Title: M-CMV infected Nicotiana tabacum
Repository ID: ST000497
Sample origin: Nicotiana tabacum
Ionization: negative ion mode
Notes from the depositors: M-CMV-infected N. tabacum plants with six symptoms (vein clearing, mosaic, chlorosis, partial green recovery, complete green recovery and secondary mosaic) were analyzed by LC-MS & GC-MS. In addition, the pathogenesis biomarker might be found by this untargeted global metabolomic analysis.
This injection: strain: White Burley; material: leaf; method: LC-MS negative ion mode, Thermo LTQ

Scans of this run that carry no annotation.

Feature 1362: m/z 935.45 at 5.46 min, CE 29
++++ (over 50%): 657.12 | +++ (15 to 50%): 277.20 / 379.13 / 397.26 / 675.36

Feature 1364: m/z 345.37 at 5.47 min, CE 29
++++ (over 50%): 313.28 | +++ (15 to 50%): 314.25 / 331.27 | ++ (4 to 15%): 332.29

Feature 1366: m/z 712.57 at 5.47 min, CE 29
++++ (over 50%): 532.45 | +++ (15 to 50%): 533.58 / 550.48 | ++ (4 to 15%): 271.26 / 551.65

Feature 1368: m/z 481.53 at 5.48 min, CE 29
++++ (over 50%): 409.41 | +++ (15 to 50%): 410.38

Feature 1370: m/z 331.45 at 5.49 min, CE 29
++++ (over 50%): 313.39 | +++ (15 to 50%): 314.35 / 331.31

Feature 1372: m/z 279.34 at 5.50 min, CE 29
++++ (over 50%): 261.15 | +++ (15 to 50%): 262.17 | ++ (4 to 15%): 259.21 / 279.12

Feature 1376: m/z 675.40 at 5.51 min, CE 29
++++ (over 50%): 397.20 | +++ (15 to 50%): 415.23 | ++ (4 to 15%): 235.00 / 305.22

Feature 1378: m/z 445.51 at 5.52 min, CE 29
++++ (over 50%): 313.32 | +++ (15 to 50%): 314.23 / 331.35 / 415.46 / 427.35 | ++ (4 to 15%): 190.94 / 295.30 / 416.47 / 428.39

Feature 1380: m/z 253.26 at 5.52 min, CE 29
++++ (over 50%): 209.24 / 235.16 | +++ (15 to 50%): 112.68 / 150.98 / 160.91 / 190.94 / 206.96 / 207.95 / 211.38 / 221.16 / 221.86 / 233.50 / 234.33 / 236.07 / 253.51 | ++ (4 to 15%): 96.57 / 100.72 / 142.73 / 145.68 / 152.69 / 178.86 / 188.99 / 193.12 / 217.18 / 223.11 / 225.00 / 237.13 / 239.01

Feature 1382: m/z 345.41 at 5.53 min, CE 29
++++ (over 50%): 313.33 | +++ (15 to 50%): 314.34 / 331.27 | ++ (4 to 15%): 332.42

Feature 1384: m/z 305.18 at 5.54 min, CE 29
++++ (over 50%): 287.10

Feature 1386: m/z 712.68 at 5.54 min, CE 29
++++ (over 50%): 532.51 / 550.51 | +++ (15 to 50%): 533.65 | ++ (4 to 15%): 271.14 / 551.49
